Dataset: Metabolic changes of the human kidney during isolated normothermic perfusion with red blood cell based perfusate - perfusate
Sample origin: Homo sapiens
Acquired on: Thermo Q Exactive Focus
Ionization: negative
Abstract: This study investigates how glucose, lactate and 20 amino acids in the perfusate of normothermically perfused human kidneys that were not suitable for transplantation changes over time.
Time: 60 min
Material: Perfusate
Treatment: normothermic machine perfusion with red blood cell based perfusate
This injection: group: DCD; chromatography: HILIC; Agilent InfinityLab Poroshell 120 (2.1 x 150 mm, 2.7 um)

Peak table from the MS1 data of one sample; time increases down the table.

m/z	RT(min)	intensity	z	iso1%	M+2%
89.002	5.14	1.4e5	-	-	-
89.047	5.15	1.8e5	-	-	-
89.001	5.15	1.3e5	-	-	-
195.906	5.17	1.7e5	-	-	-
183.934	5.17	8.2e4	-	-	-
333.131	5.17	4.4e4	-	-	-
89.002	5.17	1.8e5	-	-	-
89.046	5.17	1.0e5	-	-	-
201.906	5.18	6.5e4	-	-	-
115.040	5.18	1.1e5	-	-	-
175.124	5.18	8.2e4	-	-	-
196.903	5.19	5.0e4	-	-	-
89.006	5.21	4.0e4	-	-	-
89.003	5.22	1.3e5	-	-	-
346.077	5.22	3.1e4	-	-	-
89.047	5.23	2.2e5	-	-	-
135.045	5.23	5.1e4	-	-	-
89.042	5.23	3.4e4	-	-	-
89.001	5.25	2.4e5	-	-	-
235.120	5.26	6.0e4	-	-	-
218.876	5.26	1.3e5	-	-	-
283.082	5.26	1.1e5	-	-	-
220.873	5.26	4.5e4	-	-	-
189.040	5.28	8.3e4	-	-	-
118.927	5.28	4.0e4	-	-	-
89.002	5.28	2.7e5	-	-	-
248.080	5.31	3.8e4	-	-	-
191.858	5.32	1.0e5	-	-	-
89.047	5.32	2.7e5	-	-	-
89.006	5.33	4.9e4	-	-	-
71.014	5.33	3.7e4	-	-	-
186.972	5.34	4.0e4	-	-	-
118.926	5.34	3.7e4	-	-	-
204.965	5.35	3.8e4	-	-	-
213.949	5.35	3.3e4	-	-	-
239.103	5.37	6.3e4	-	-	-
89.041	5.38	5.6e4	-	-	-
189.861	5.38	1.3e5	-	-	-
213.004	5.38	1.2e5	-	-	-
194.093	5.38	6.4e4	-	-	-
186.974	5.38	4.8e4	-	-	-
174.037	5.38	4.7e4	-	-	-
289.985	5.38	4.3e4	-	-	-
152.054	5.38	3.2e4	-	-	-
132.923	5.39	4.0e4	-	-	-
214.946	5.41	1.1e5	-	-	-
126.998	5.41	4.9e4	-	-	-
212.008	5.41	3.9e4	-	-	-
275.026	5.41	3.4e4	-	-	-
167.837	5.41	1.4e5	-	-	-
118.927	5.42	4.1e4	-	-	-
187.111	5.42	3.9e4	-	-	-
144.960	5.42	3.6e4	-	-	-
249.078	5.42	4.0e4	-	-	-
84.009	5.43	2.7e5	-	-	-
89.047	5.43	2.4e5	-	-	-
186.974	5.43	4.7e4	-	-	-
392.959	5.43	3.7e4	-	-	-
290.982	5.43	3.5e4	-	-	-
189.949	5.44	3.9e4	-	-	-
115.921	5.45	1.7e5	-	-	-
167.837	5.45	1.2e5	-	-	-
171.831	5.45	1.0e5	-	-	-
147.056	5.45	4.7e4	-	-	-
173.006	5.45	3.3e4	-	-	-
135.027	5.47	1.8e5	-	-	-
161.108	5.47	1.2e5	-	-	-
162.913	5.47	6.9e4	-	-	-
135.031	5.47	6.5e4	-	-	-
174.041	5.47	6.0e4	-	-	-
276.135	5.47	5.8e4	-	-	-
172.031	5.47	6.9e4	-	-	-
171.085	5.47	3.7e4	-	-	-
94.039	5.47	3.4e4	-	-	-
217.854	5.47	3.4e4	-	-	-
148.980	5.48	1.7e5	-	-	-
221.012	5.48	2.3e5	-	-	-
243.968	5.48	1.1e5	-	-	-
248.080	5.48	4.5e4	-	-	-
150.002	5.48	3.3e4	-	-	-
115.021	5.49	2.9e5	-	-	-
217.012	5.49	1.4e5	-	-	-
134.031	5.49	4.8e4	-	-	-
925.705	5.49	4.7e4	-	-	-
215.074	5.49	3.1e4	-	-	-
192.998	5.49	4.3e4	-	-	-
205.052	5.49	4.1e4	-	-	-
253.119	5.50	8.6e4	-	-	-
215.138	5.50	5.8e4	-	-	-
211.008	5.50	3.2e4	-	-	-
245.895	5.51	2.4e5	-	-	-
377.113	5.51	7.2e4	-	-	-
156.012	5.51	4.5e4	-	-	-
156.056	5.51	3.4e4	-	-	-
182.066	5.52	2.9e5	-	-	-
71.014	5.52	4.7e4	-	-	-
189.049	5.52	9.1e4	-	-	-
114.024	5.52	5.2e4	-	-	-
193.062	5.52	4.3e4	-	-	-
89.045	5.53	8.4e4	-	-	-
186.974	5.53	5.0e4	-	-	-
255.993	5.53	3.6e4	-	-	-
220.004	5.53	3.0e4	-	-	-
216.880	5.53	2.3e5	-	-	-
169.834	5.53	1.9e5	-	-	-
133.031	5.53	8.7e4	-	-	-
161.072	5.53	5.4e4	-	-	-
224.104	5.53	4.1e4	-	-	-
373.963	5.53	3.8e4	-	-	-
194.993	5.53	3.7e4	-	-	-
174.002	5.54	2.7e5	-	-	-
251.115	5.54	7.9e4	-	-	-
162.982	5.54	6.6e4	-	-	-
89.007	5.54	5.8e4	-	-	-
378.106	5.54	3.9e4	-	-	-
292.923	5.54	3.7e4	-	-	-
89.047	5.55	2.8e5	-	-	-
199.998	5.55	4.4e4	-	-	-
181.063	5.55	3.1e4	-	-	-
287.989	5.56	1.1e5	-	-	-
89.007	5.56	6.9e4	-	-	-
207.048	5.56	3.5e4	-	-	-
89.046	5.56	1.6e5	-	-	-
125.001	5.56	1.2e5	-	-	-
145.050	5.56	9.6e4	-	-	-
258.996	5.56	4.8e4	-	-	-
247.892	5.56	4.4e4	-	-	-
204.048	5.57	1.7e5	-	-	-
140.009	5.57	3.7e4	-	-	-
173.829	5.57	3.2e4	-	-	-
151.061	5.57	1.1e5	-	-	-
114.024	5.57	5.1e4	-	-	-
181.060	5.58	3.7e4	-	-	-
150.075	5.58	4.7e4	-	-	-
270.975	5.59	8.5e4	-	-	-
216.853	5.60	1.3e5	-	-	-
148.096	5.60	1.1e5	-	-	-
193.854	5.60	5.2e4	-	-	-
186.975	5.60	4.0e4	-	-	-
170.082	5.62	2.8e5	-	-	-
163.008	5.62	5.9e4	-	-	-
125.900	5.62	3.3e4	-	-	-
346.944	5.62	3.3e4	-	-	-
349.074	5.65	1.8e5	-	-	-
313.051	5.65	9.3e4	-	-	-
195.077	5.65	3.3e4	-	-	-
187.111	5.65	3.3e4	-	-	-
89.047	5.66	2.4e5	-	-	-
162.957	5.67	3.5e4	-	-	-
89.002	5.69	2.9e5	-	-	-
180.078	5.70	6.2e4	-	-	-
186.923	5.71	4.8e4	-	-	-
118.927	5.71	4.5e4	-	-	-
149.108	5.71	2.7e5	-	-	-
89.001	5.71	2.5e5	-	-	-
191.107	5.72	4.8e4	-	-	-
241.030	5.74	3.7e4	-	-	-
89.002	5.75	2.6e5	-	-	-
158.046	5.75	3.1e4	-	-	-
89.002	5.77	2.1e5	-	-	-
89.047	5.77	2.6e5	-	-	-
129.017	5.77	1.1e5	-	-	-
89.007	5.77	5.5e4	-	-	-
118.927	5.77	3.5e4	-	-	-
89.001	5.78	2.5e5	-	-	-
160.954	5.78	9.3e4	-	-	-
118.005	5.78	4.8e4	-	-	-
105.019	5.79	4.7e4	-	-	-
186.975	5.80	3.4e4	-	-	-
180.012	5.81	3.1e4	-	-	-
89.047	5.81	2.2e5	-	-	-
89.047	5.83	2.1e5	-	-	-
152.035	5.84	7.9e4	-	-	-
164.091	5.85	6.0e4	-	-	-
89.002	5.85	2.2e5	-	-	-
89.003	5.86	8.3e4	-	-	-
89.046	5.87	1.4e5	-	-	-
89.006	5.89	3.5e4	-	-	-
89.006	5.93	4.0e4	-	-	-
89.001	5.94	8.3e4	-	-	-
134.080	5.94	4.1e4	-	-	-
312.074	5.96	7.6e4	-	-	-
182.028	5.96	2.3e5	-	-	-
89.047	5.96	1.6e5	-	-	-
142.051	5.97	3.2e4	-	-	-
89.042	5.97	3.2e4	-	-	-
89.047	5.99	1.5e5	-	-	-
375.070	6.00	4.9e4	-	-	-
157.012	6.00	1.0e5	-	-	-
410.996	6.01	4.2e4	-	-	-
285.270	6.01	3.3e4	-	-	-
347.047	6.02	3.7e4	-	-	-
89.006	6.07	3.2e4	-	-	-
248.080	6.09	3.1e4	-	-	-
131.061	6.12	4.7e4	-	-	-
89.047	6.14	1.3e5	-	-	-
132.012	6.15	9.2e4	-	-	-
89.001	6.16	1.2e5	-	-	-
189.140	6.17	1.1e5	-	-	-
105.019	6.18	4.9e4	-	-	-
160.061	6.19	5.3e4	-	-	-
137.072	6.20	5.3e4	-	-	-
89.002	6.21	1.2e5	-	-	-
155.874	6.25	5.3e4	-	-	-
89.047	6.27	1.0e5	-	-	-
158.956	6.27	9.3e4	-	-	-
139.016	6.28	3.3e4	-	-	-
145.062	6.38	3.6e4	-	-	-
348.081	6.38	3.6e4	-	-	-
89.002	6.38	1.0e5	-	-	-
127.001	6.39	1.3e5	-	-	-
327.102	6.39	4.8e4	-	-	-
105.019	6.40	4.8e4	-	-	-
89.047	6.42	8.9e4	-	-	-
363.028	6.43	4.4e4	-	-	-
326.099	6.46	2.9e5	-	-	-
193.071	6.47	3.6e4	-	-	-
206.994	6.47	3.3e4	-	-	-
105.019	6.51	5.0e4	-	-	-
89.001	6.52	7.9e4	-	-	-
143.035	6.55	5.5e4	-	-	-
299.080	6.55	4.4e4	-	-	-
171.947	6.55	4.2e4	-	-	-
105.019	6.57	4.0e4	-	-	-
89.047	6.57	7.7e4	-	-	-
202.061	6.58	3.0e4	-	-	-
89.002	6.59	7.4e4	-	-	-
105.019	6.59	4.5e4	-	-	-
89.047	6.60	6.8e4	-	-	-
89.001	6.62	5.2e4	-	-	-
89.047	6.63	7.3e4	-	-	-
105.019	6.64	4.6e4	-	-	-
185.043	6.66	4.9e4	-	-	-
89.046	6.68	6.8e4	-	-	-
201.057	6.68	2.6e5	-	-	-
89.047	6.68	6.2e4	-	-	-
105.019	6.68	4.4e4	-	-	-
89.002	6.70	6.8e4	-	-	-
200.061	6.71	6.3e4	-	-	-
89.002	6.73	5.1e4	-	-	-
89.002	6.75	6.5e4	-	-	-
176.983	6.87	3.8e4	-	-	-
105.019	6.89	5.2e4	-	-	-
89.002	6.90	5.1e4	-	-	-
190.859	6.95	1.0e5	-	-	-
89.047	6.98	4.6e4	-	-	-
283.078	7.02	4.1e4	-	-	-
217.878	7.04	4.7e4	-	-	-
89.002	7.04	4.4e4	-	-	-
89.003	7.12	3.2e4	-	-	-
192.856	7.12	6.5e4	-	-	-
244.897	7.12	3.5e4	-	-	-
89.047	7.21	3.4e4	-	-	-
554.346	7.23	5.6e4	-	-	-
277.073	7.28	2.4e5	-	-	-
283.094	7.28	9.7e4	-	-	-
276.077	7.29	6.6e4	-	-	-
143.991	7.29	4.9e4	-	-	-
140.986	7.32	7.7e4	-	-	-
89.002	7.35	3.2e4	-	-	-
282.097	7.35	3.0e4	-	-	-
195.049	7.36	3.1e4	-	-	-
373.061	7.37	4.6e4	-	-	-
278.077	7.38	3.1e4	-	-	-
297.080	7.39	3.8e4	-	-	-
194.046	7.42	2.6e5	-	-	-
346.025	7.47	4.5e4	-	-	-
214.047	7.49	5.0e4	-	-	-
105.989	7.52	3.3e4	-	-	-
283.030	7.56	9.2e4	-	-	-
244.057	7.56	4.9e4	-	-	-
332.084	7.57	9.8e4	-	-	-
105.019	7.57	6.9e4	-	-	-
319.006	7.59	3.5e4	-	-	-
289.050	7.59	3.3e4	-	-	-
285.001	7.60	2.0e5	1	13	-
218.043	7.60	5.8e4	-	-	-
116.972	7.60	5.2e4	-	-	-
119.069	7.61	3.2e4	-	-	-
231.082	7.62	1.4e5	-	-	-
366.108	7.62	7.8e4	-	-	-
279.982	7.62	6.6e4	-	-	-
276.987	7.63	3.3e4	-	-	-
127.001	7.64	2.3e5	-	-	-
226.065	7.65	3.4e4	-	-	-
247.068	7.66	5.9e4	-	-	-
272.062	7.66	3.4e4	-	-	-
263.104	7.66	3.7e4	-	-	-
379.145	7.67	4.9e4	-	-	-
373.125	7.68	2.3e5	-	-	-
372.129	7.70	6.1e4	-	-	-
118.041	7.71	2.1e5	-	-	-
153.017	7.74	5.2e4	-	-	-
245.062	7.74	3.7e4	-	-	-
167.065	7.74	2.8e5	-	-	-
136.052	7.74	5.2e4	-	-	-
125.024	7.74	4.2e4	-	-	-
249.095	7.75	2.9e5	-	-	-
216.981	7.75	1.5e5	-	-	-
119.001	7.75	3.2e4	-	-	-
365.139	7.75	2.0e5	-	-	-
74.024	7.75	8.8e4	-	-	-
286.025	7.75	4.4e4	-	-	-
270.092	7.77	8.4e4	-	-	-
244.093	7.77	8.0e4	-	-	-
125.900	7.77	3.2e4	-	-	-
71.014	7.79	1.7e5	-	-	-
154.062	7.79	5.1e4	-	-	-
205.052	7.79	4.0e4	-	-	-
359.119	7.80	2.6e5	1	16	-
327.100	7.80	3.8e4	-	-	-
232.105	7.80	3.6e4	-	-	-
119.000	7.80	3.5e4	-	-	-
366.163	7.80	5.0e4	-	-	-
264.072	7.81	1.4e5	-	-	-
261.059	7.81	5.2e4	-	-	-
242.087	7.81	4.6e4	-	-	-
149.055	7.81	1.8e5	-	-	-
371.159	7.81	4.3e4	-	-	-
167.083	7.82	4.3e4	-	-	-
129.019	7.83	3.8e4	-	-	-
162.049	7.83	5.9e4	-	-	-
124.066	7.86	6.9e4	-	-	-
105.038	7.86	1.5e5	-	-	-
131.035	7.86	1.2e5	-	-	-
187.080	7.86	3.8e4	-	-	-
241.083	7.87	6.8e4	-	-	-
71.014	7.88	1.7e5	-	-	-
123.048	7.88	1.6e5	-	-	-
275.108	7.88	1.1e5	-	-	-
376.164	7.88	1.1e5	1	15	-
269.088	7.89	3.0e5	-	-	-
321.080	7.89	9.6e4	-	-	-
220.049	7.89	3.1e5	-	-	-
186.045	7.89	1.9e5	-	-	-
224.074	7.89	1.4e5	-	-	-
280.092	7.89	4.7e4	-	-	-
184.073	7.90	1.1e5	-	-	-
115.004	7.91	3.1e4	-	-	-
370.124	7.92	1.5e5	-	-	-
156.912	7.92	5.9e4	-	-	-
153.992	7.92	4.9e4	-	-	-
246.100	7.92	4.0e4	-	-	-
149.045	7.94	1.1e5	-	-	-
185.093	7.94	7.9e4	-	-	-
159.939	7.95	1.0e5	-	-	-
283.068	7.95	3.5e4	-	-	-
71.014	7.96	1.6e5	-	-	-
90.019	7.97	3.5e4	-	-	-
85.029	7.99	5.8e4	-	-	-
125.900	7.99	4.4e4	-	-	-
158.910	7.99	3.4e4	-	-	-
182.066	8.00	7.9e4	-	-	-
368.124	8.01	2.9e5	-	-	-
344.135	8.01	7.0e4	-	-	-
144.038	8.01	3.5e4	-	-	-
71.014	8.01	1.8e5	-	-	-
181.008	8.01	6.2e4	-	-	-
119.001	8.02	3.3e4	-	-	-
376.145	8.02	4.0e4	-	-	-
169.025	8.04	4.8e4	-	-	-
181.006	8.05	7.6e4	-	-	-
251.998	8.05	5.5e4	-	-	-
347.083	8.05	3.7e4	-	-	-
189.003	8.05	3.2e4	-	-	-
168.024	8.06	2.7e5	-	-	-
160.935	8.06	1.9e5	-	-	-
335.049	8.06	1.6e5	-	-	-
181.135	8.06	8.1e4	-	-	-
147.946	8.06	4.1e4	-	-	-
349.099	8.07	2.3e5	-	-	-
165.005	8.07	1.9e5	-	-	-
374.145	8.07	1.1e5	-	-	-
230.017	8.08	1.2e5	-	-	-
168.018	8.08	7.7e4	-	-	-
249.024	8.08	4.5e4	-	-	-
166.013	8.08	8.7e4	-	-	-
119.070	8.08	3.6e4	-	-	-
125.900	8.09	6.5e4	-	-	-
285.056	8.09	3.2e4	-	-	-
229.144	8.10	8.6e4	-	-	-
400.182	8.10	3.7e4	-	-	-
218.103	8.11	1.9e5	1	11	-
71.014	8.11	1.5e5	-	-	-
149.097	8.11	4.0e4	-	-	-
127.897	8.11	3.1e4	-	-	-
245.114	8.11	3.1e4	-	-	-
182.032	8.12	2.4e5	1	8	-
266.946	8.12	5.0e4	-	-	-
350.103	8.12	3.3e4	-	-	-
147.066	8.12	2.1e5	-	-	-
367.155	8.12	7.8e4	-	-	-
239.030	8.12	5.0e4	-	-	-
274.113	8.12	3.2e4	-	-	-
181.007	8.13	9.2e4	-	-	-
247.124	8.13	3.8e4	-	-	-
454.106	8.14	3.5e4	-	-	-
238.080	8.14	1.0e5	-	-	-
281.099	8.14	4.3e4	-	-	-
75.009	8.15	1.3e5	-	-	-
